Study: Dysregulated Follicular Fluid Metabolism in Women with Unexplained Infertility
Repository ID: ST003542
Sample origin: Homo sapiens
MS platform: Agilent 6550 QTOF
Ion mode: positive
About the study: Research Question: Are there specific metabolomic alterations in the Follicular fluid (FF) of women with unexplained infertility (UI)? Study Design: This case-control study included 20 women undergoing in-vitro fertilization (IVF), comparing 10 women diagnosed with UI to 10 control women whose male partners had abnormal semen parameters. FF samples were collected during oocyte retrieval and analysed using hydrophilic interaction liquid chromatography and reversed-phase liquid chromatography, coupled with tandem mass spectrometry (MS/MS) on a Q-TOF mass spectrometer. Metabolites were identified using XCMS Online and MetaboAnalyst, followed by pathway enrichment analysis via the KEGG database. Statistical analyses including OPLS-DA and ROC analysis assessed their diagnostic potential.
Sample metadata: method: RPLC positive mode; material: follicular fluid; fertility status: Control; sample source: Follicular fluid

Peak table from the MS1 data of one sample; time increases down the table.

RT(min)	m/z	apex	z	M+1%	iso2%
6.07	295.1860	1.2e4	1	23	-
6.07	153.0871	4.8e3	-	-	-
6.07	182.1201	3.8e3	-	-	-
6.07	489.3091	3.6e3	-	-	-
6.07	167.1401	3.1e3	-	-	-
6.07	219.1337	2.9e3	-	-	-
6.07	665.3679	2.9e3	-	-	-
6.07	685.3815	2.9e3	-	-	-
6.07	357.1646	2.7e3	-	-	-
6.07	326.2231	2.5e3	-	-	-
6.07	279.1878	2.4e3	-	-	-
6.07	317.1665	2.4e3	-	-	-
6.12	565.3534	1.4e4	-	-	-
6.12	420.2319	1.4e4	-	-	-
6.12	105.0320	9.5e3	-	-	-
6.12	400.2832	8.7e3	1	28	-
6.12	499.2696	7.5e3	-	-	-
6.12	228.1916	6.3e3	-	-	-
6.12	202.2129	6.0e3	-	-	-
6.12	275.1965	5.4e3	-	-	-
6.12	228.1742	5.3e3	-	-	-
6.12	290.2200	5.2e3	-	-	-
6.12	527.3613	4.7e3	-	-	-
6.12	179.1397	4.6e3	-	-	-
6.12	264.1844	3.8e3	-	-	-
6.12	247.1372	3.6e3	-	-	-
6.12	191.0820	3.5e3	-	-	-
6.12	402.2230	3.2e3	-	-	-
6.12	401.1536	3.1e3	-	-	-
6.12	488.2978	3.1e3	-	-	-
6.12	216.1924	2.4e3	-	-	-
6.12	154.1210	2.3e3	-	-	-
6.12	277.1379	2.1e3	-	-	-
6.17	215.1035	8.0e3	-	-	-
6.17	399.2531	7.8e3	-	-	-
6.17	544.3255	7.4e3	-	-	-
6.17	253.1759	5.3e3	-	-	-
6.17	114.1260	5.1e3	-	-	-
6.17	223.1655	4.3e3	-	-	-
6.17	229.1180	3.9e3	-	-	-
